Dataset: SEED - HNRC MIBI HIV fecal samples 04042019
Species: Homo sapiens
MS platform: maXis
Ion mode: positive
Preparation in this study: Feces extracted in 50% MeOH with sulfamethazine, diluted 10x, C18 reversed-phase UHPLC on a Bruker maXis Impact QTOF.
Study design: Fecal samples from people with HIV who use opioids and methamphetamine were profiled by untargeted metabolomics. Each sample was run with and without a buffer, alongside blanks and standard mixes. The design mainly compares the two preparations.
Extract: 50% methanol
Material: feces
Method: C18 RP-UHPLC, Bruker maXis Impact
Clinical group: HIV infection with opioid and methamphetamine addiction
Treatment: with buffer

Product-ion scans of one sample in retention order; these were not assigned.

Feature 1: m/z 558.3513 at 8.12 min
mz,Relative intensity
89.0624,4
128.9557,3
558.3516,100

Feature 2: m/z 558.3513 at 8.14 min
mz,Relative intensity
89.0629,5
124.9386,3
556.3570,3
558.3501,100

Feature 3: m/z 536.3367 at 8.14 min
mz,Relative intensity
120.9697,11
164.0113,9
497.2805,7
533.3456,7
536.3358,100

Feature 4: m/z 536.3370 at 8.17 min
mz,Relative intensity
120.9670,11
133.0888,8
164.0082,19
278.2229,6
479.3536,12
533.3881,7
536.3367,100

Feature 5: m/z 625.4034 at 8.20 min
mz,Relative intensity
393.9755,4
455.9909,3
475.9981,3
477.9930,4
540.0125,12
541.0173,2
558.0211,5
622.0339,100
623.0374,25
625.3978,7

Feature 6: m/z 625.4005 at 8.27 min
mz,Relative intensity
393.9754,3
455.9940,3
476.0009,3
477.9930,5
540.0114,11
541.0148,2
558.0233,4
622.0343,100
623.0377,25
625.3983,6

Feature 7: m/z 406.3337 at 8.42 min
mz,Relative intensity
293.1413,31
321.2136,24
339.2247,79
340.2253,22
360.3285,100
361.3312,23
406.3352,48

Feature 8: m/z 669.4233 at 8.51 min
mz,Relative intensity
637.4565,6
667.4190,3
669.4248,100

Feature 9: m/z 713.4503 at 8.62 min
mz,Relative intensity
80.9514,5
177.1161,4
189.1353,4
619.4280,5
678.4244,5
681.4405,4
694.5859,7
695.5896,7
711.4340,6
711.9452,7
713.4536,100

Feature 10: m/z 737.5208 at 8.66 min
mz,Relative intensity
102.0709,5
641.4168,6
734.5413,4
737.5242,100

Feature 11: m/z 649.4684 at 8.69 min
mz,Relative intensity
128.9580,4
133.0889,3
268.2772,3
646.4102,12
646.9003,6
647.4188,3
649.4721,100

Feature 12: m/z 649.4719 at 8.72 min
mz,Relative intensity
617.4205,5
646.4097,13
646.8839,4
647.4070,7
649.4700,100

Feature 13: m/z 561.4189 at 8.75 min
mz,Relative intensity
147.0858,4
165.0939,7
184.8921,5
186.0900,6
558.4651,9
559.4734,9
559.5146,11
561.4176,100

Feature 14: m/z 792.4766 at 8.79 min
mz,Relative intensity
89.0618,8
115.0788,5
117.0951,8
124.0837,5
133.0882,8
149.1370,5
177.1131,6
184.0745,6
415.2946,5
421.2301,5
641.4149,5
789.5064,7
789.5735,40
790.5746,33
792.4802,100

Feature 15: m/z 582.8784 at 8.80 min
mz,Relative intensity
109.1050,2
481.3111,3
558.0157,2
579.8764,2
580.3677,3
580.8677,6
581.3701,100
582.8764,61

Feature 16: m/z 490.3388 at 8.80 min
mz,Relative intensity
181.0351,3
208.0452,15
209.0532,3
472.3292,100
473.3307,33
474.3303,11

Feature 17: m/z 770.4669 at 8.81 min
mz,Relative intensity
115.0761,3
133.0915,2
166.0955,3
175.1456,4
215.1810,3
233.1922,7
277.2139,5
287.1184,2
339.2714,8
340.2724,3
357.2827,59
358.2839,16
451.2359,2
767.9901,3
768.4939,4
770.4677,100

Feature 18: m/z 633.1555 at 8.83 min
mz,Relative intensity
149.0469,3
223.0680,5
224.0712,3
227.0429,3
285.0128,3
287.0060,5
299.0690,3
300.0671,3
301.0625,5
329.2456,3
355.0776,6
356.0752,7
357.0715,13
358.0741,4
359.0261,2
373.1046,3
630.3718,3
633.1547,100

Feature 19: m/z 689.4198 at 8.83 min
mz,Relative intensity
121.0654,2
147.0846,2
233.1916,3
289.1737,2
311.1925,3
633.1531,3
659.4026,4
668.5659,2
686.4534,8
686.9546,3
687.4850,2
689.4207,100

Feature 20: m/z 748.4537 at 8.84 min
mz,Relative intensity
102.0721,2
133.0850,5
147.0808,3
175.1334,3
233.1915,5
277.2236,6
321.2471,3
357.2785,3
407.2166,4
451.2404,2
452.2318,3
495.2685,2
692.5620,3
745.9768,5
746.4750,4
748.4542,100

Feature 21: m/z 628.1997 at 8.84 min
mz,Relative intensity
149.0482,8
223.0656,40
225.0471,13
267.0024,14
281.0520,14
285.0120,22
297.0868,8
299.0674,23
341.0215,9
355.0739,67
356.0737,23
357.0742,12
359.0319,13
371.1052,19
372.1073,9
429.0917,8
625.3968,100
626.4013,51

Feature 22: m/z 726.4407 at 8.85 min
mz,Relative intensity
90.9791,1
121.0669,3
133.0871,2
147.0824,2
233.1909,4
277.2228,1
407.2093,1
451.2310,2
495.2666,2
667.4130,1
670.8712,1
689.4148,2
724.4454,1
726.4406,100

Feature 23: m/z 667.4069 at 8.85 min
mz,Relative intensity
177.1150,2
233.1933,7
277.2181,2
407.2101,3
523.4994,2
524.5091,2
525.5275,2
634.4461,2
637.3931,3
664.4467,9
664.9518,2
665.4407,3
667.4086,100

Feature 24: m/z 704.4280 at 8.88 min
mz,Relative intensity
121.0668,2
133.0888,2
147.0832,2
168.0847,2
203.1173,1
233.1925,3
277.2273,1
278.2230,2
355.0668,1
363.1854,2
402.7584,1
407.2071,4
451.2308,2
452.2410,1
495.2567,2
539.2942,1
667.9011,1
704.4276,100

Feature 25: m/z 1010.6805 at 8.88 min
mz,Relative intensity
89.0626,1
133.0883,1
233.1901,1
254.2156,2
255.2179,2
298.2410,1
807.5312,1
989.6985,2
990.7167,1
1006.6588,1
1010.6809,100

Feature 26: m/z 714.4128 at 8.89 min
mz,Relative intensity
233.1920,3
255.2168,2
407.2052,2
414.3100,4
581.3663,3
676.4088,2
682.4065,7
682.9120,7
683.4138,5
683.9107,3
694.5844,4
711.4508,3
711.9318,6
712.4185,4
714.4133,100

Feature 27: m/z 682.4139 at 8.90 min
mz,Relative intensity
89.0627,1
121.0679,2
133.0852,1
233.1944,4
277.2213,4
363.1815,1
407.2000,2
451.2337,2
625.3909,2
626.3374,1
679.4396,1
682.4133,100

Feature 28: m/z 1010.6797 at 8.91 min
mz,Relative intensity
144.0785,1
254.2165,3
298.2364,1
989.7110,2
1010.6807,100

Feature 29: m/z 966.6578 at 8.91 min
mz,Relative intensity
254.2136,2
255.2177,2
277.2162,1
298.2415,1
945.6827,1
946.6785,1
962.6396,1
966.6556,100

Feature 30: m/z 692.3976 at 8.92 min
mz,Relative intensity
133.0864,3
233.1916,7
277.2183,4
278.2286,2
537.3418,3
607.3568,2
625.3959,4
660.4012,11
660.9000,4
661.4079,5
669.4154,6
670.4179,2
678.5807,5
689.5138,4
689.9296,2
692.4015,100

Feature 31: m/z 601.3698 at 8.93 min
mz,Relative intensity
80.9488,1
121.0674,2
165.0957,3
208.8941,1
233.1926,3
277.2188,1
545.8161,2
571.8702,1
598.3960,3
598.4554,4
598.5655,1
598.9125,2
599.3896,2
599.4624,3
601.3688,100

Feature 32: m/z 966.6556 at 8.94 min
mz,Relative intensity
233.1933,1
254.2153,3
255.2181,1
277.2166,1
299.2431,1
945.6690,1
946.6986,1
962.6362,1
966.6570,100

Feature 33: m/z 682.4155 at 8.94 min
mz,Relative intensity
342.7839,4
638.8884,5
643.4388,4
645.3960,6
682.4138,100

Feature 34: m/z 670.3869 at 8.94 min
mz,Relative intensity
165.0931,2
170.1017,2
233.1920,6
234.1945,2
277.2153,2
354.0804,2
520.3392,2
537.3441,2
581.3729,2
625.3939,6
638.3880,7
638.8968,3
639.8933,2
667.4045,4
667.9125,2
668.3904,2
668.8856,2
670.3882,100

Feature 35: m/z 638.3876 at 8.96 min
mz,Relative intensity
111.0061,1
121.0677,1
133.1004,1
233.1883,2
277.2180,3
407.2032,2
451.2263,2
513.2879,1
559.4689,1
581.3748,2
582.3344,1
601.3758,2
635.1566,2
636.1744,1
638.3884,100

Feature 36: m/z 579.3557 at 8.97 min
mz,Relative intensity
133.0876,2
233.1915,2
277.2173,5
321.2581,2
375.2071,2
390.3441,2
462.3672,3
576.3854,3
579.3544,100

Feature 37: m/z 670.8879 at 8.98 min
mz,Relative intensity
184.8930,8
616.8782,8
625.4138,11
638.3975,10
638.8874,11
639.4584,14
652.5802,12
670.8899,100

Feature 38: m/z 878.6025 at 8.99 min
mz,Relative intensity
254.2151,1
255.2182,1
857.6218,1
878.6024,100

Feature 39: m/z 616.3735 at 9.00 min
mz,Relative intensity
80.9499,2
133.0903,2
244.8527,2
277.2196,2
290.9287,2
337.2343,2
393.9718,2
407.2056,2
413.9782,2
415.9787,2
455.9874,3
475.9986,6
477.9942,7
540.0125,17
558.0220,5
613.5604,2
614.3809,2
616.3735,100

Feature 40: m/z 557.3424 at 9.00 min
mz,Relative intensity
147.0802,3
184.8938,9
233.1882,3
554.3829,8
557.3410,100

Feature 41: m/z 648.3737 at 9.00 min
mz,Relative intensity
184.8941,7
231.1763,6
266.2849,5
277.2163,8
308.3102,6
354.0804,5
616.3781,10
616.8884,5
648.3735,100

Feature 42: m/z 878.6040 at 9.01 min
mz,Relative intensity
254.2144,2
255.2168,1
256.2249,1
857.6160,1
858.6211,1
878.6036,100

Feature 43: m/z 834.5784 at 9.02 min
mz,Relative intensity
255.2165,1
834.5773,100

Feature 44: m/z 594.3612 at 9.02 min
mz,Relative intensity
121.0676,2
242.8494,3
407.2076,2
538.3068,2
559.4799,3
594.3626,100

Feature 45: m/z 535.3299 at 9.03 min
mz,Relative intensity
80.9504,6
184.8923,5
282.2834,17
299.3098,4
463.2792,4
495.3078,46
496.3076,11
519.4366,6
535.3270,100

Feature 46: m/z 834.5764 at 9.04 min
mz,Relative intensity
254.2122,1
255.2192,1
834.5770,100

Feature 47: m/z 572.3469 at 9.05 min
mz,Relative intensity
79.0562,3
101.0720,3
121.0669,2
233.1921,3
242.8516,3
277.2189,4
346.7948,2
449.3492,2
514.3689,3
537.3466,3
539.4551,3
555.4540,4
557.4585,5
572.3477,100

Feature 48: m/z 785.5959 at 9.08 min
mz,Relative intensity
147.0843,2
254.2143,100
255.2183,17
277.2184,4
298.2422,18
299.2426,5
342.2727,4
386.2950,4
430.3213,4
474.2791,2
586.3977,15
587.4024,3
656.4437,4
657.4508,2
768.5701,27
769.5720,14
770.5875,4
783.5015,3

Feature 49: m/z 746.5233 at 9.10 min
mz,Relative intensity
254.2145,1
746.5238,100

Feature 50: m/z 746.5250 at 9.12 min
mz,Relative intensity
493.3222,1
746.5231,100

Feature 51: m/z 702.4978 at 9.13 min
mz,Relative intensity
449.2916,1
702.4970,100

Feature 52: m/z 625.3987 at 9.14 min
mz,Relative intensity
393.9755,3
475.9966,3
477.9956,4
540.0107,12
541.0134,2
558.0209,3
622.0331,100
623.0363,25
625.3976,11

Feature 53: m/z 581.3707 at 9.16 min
mz,Relative intensity
385.5673,2
581.3727,100

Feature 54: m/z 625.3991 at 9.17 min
mz,Relative intensity
393.9735,3
415.9774,2
455.9922,3
475.9966,3
477.9924,5
540.0109,12
541.0132,2
558.0201,4
622.0333,100
623.0359,25
625.3981,11

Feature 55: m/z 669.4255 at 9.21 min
mz,Relative intensity
200.8621,3
669.4233,100

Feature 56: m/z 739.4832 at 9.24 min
mz,Relative intensity
669.4415,2
736.5367,5
737.5593,2
739.4817,100

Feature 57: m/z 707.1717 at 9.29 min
mz,Relative intensity
167.0610,3
184.8906,3
223.0673,3
281.0577,2
285.0114,2
299.0674,6
355.0731,3
356.0754,6
357.0718,11
361.0311,3
371.1019,2
373.1031,3
374.0963,3
401.3029,2
431.0829,3
506.3129,2
669.5222,3
707.1742,100

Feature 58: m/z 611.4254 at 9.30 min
mz,Relative intensity
109.1055,4
164.9220,7
427.3165,4
609.4118,4
611.4260,100

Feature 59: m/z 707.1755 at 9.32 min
mz,Relative intensity
80.9518,2
149.0468,2
223.0656,2
287.0089,4
300.0638,2
302.0637,2
343.0172,2
355.0753,5
356.0757,4
357.0699,5
358.0717,2
359.0337,3
361.0280,4
431.0936,5
669.5214,2
705.4809,3
707.1749,100

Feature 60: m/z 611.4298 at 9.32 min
mz,Relative intensity
223.0651,4
609.3730,3
609.4035,3
611.4269,100

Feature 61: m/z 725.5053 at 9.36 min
mz,Relative intensity
80.9501,4
198.8636,6
722.4700,5
725.5022,100

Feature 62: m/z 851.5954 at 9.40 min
mz,Relative intensity
227.2023,3
228.2077,1
277.2137,1
851.5911,100

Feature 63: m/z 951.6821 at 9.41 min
mz,Relative intensity
309.2806,3
310.2841,2
587.5538,2
951.6793,100

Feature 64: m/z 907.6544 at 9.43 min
mz,Relative intensity
277.2258,1
309.2827,3
310.2849,2
595.4409,1
904.7060,1
905.6404,1
907.6550,100

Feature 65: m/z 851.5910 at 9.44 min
mz,Relative intensity
284.8186,4
851.5914,100

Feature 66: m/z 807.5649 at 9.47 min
mz,Relative intensity
184.0755,1
227.2052,2
228.2075,1
804.5099,2
807.5660,100

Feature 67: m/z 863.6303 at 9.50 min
mz,Relative intensity
266.2859,2
308.3117,8
309.2810,3
310.2839,2
695.5309,1
697.5332,2
861.6114,21
863.6282,100

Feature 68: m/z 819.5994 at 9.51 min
mz,Relative intensity
184.0759,1
266.2830,1
309.2825,1
310.2820,1
817.5528,1
819.6019,100

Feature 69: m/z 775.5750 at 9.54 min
mz,Relative intensity
774.5532,1
775.5747,100

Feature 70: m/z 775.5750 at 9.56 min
mz,Relative intensity
309.2811,1
310.2816,1
413.1981,1
625.4241,1
719.5229,1
731.4566,1
773.5646,3
775.5737,100

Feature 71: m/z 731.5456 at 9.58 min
mz,Relative intensity
613.4228,1
731.5484,100

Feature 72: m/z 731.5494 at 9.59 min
mz,Relative intensity
313.2755,1
357.2828,1
613.4185,1
614.4318,1
731.5482,100

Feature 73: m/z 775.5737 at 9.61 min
mz,Relative intensity
773.5596,100
775.5722,52

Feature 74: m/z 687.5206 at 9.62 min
mz,Relative intensity
216.9275,1
242.8481,1
414.2935,1
575.3930,1
625.4140,1
626.4213,2
685.3860,1
685.4329,1
685.5016,1
687.5215,100
